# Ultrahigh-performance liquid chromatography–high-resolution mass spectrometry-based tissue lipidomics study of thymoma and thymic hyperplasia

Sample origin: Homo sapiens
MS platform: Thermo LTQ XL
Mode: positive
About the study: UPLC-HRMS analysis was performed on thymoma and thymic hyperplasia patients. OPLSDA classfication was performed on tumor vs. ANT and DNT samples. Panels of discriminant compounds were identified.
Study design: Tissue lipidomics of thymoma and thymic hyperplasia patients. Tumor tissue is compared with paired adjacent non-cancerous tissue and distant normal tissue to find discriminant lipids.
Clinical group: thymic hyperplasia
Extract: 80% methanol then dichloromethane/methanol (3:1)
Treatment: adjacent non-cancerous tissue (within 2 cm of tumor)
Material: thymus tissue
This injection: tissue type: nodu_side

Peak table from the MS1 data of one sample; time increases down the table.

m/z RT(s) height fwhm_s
138.055 8 8.9e4 23
174.160 14 9.0e4 15
452.384 14 1.5e4 24
118.086 15 1.1e5 5
358.368 22 3.1e4 25
330.337 25 2.4e4 21
675.676 25 1.8e4 4
412.378 25 1.7e4 8
767.687 26 4.0e4 4
769.898 26 3.3e4 4
382.332 26 2.1e4 14
422.302 27 6.8e4 10
789.668 27 3.4e4 3
760.882 27 3.0e4 4
338.327 28 1.7e4 16
771.871 28 1.3e4 4
358.201 29 1.0e5 6
232.155 29 9.4e4 4
388.253 29 7.1e4 6
432.279 29 4.3e4 5
160.133 29 4.0e4 9
437.233 29 3.8e4 4
476.305 29 3.8e4 5
199.991 29 3.1e4 9
481.260 29 2.7e4 4
388.259 29 2.5e4 5
229.155 29 2.3e4 7
522.200 29 2.3e4 7
429.498 29 2.0e4 6
437.240 29 1.8e4 4
424.163 30 7.6e4 6
300.202 30 7.6e4 7
393.208 30 6.7e4 4
505.280 30 4.5e4 4
541.260 30 3.9e4 5
393.214 30 3.0e4 5
130.097 30 2.8e4 8
120.101 30 2.8e4 6
432.285 30 2.8e4 4
144.102 30 2.7e4 6
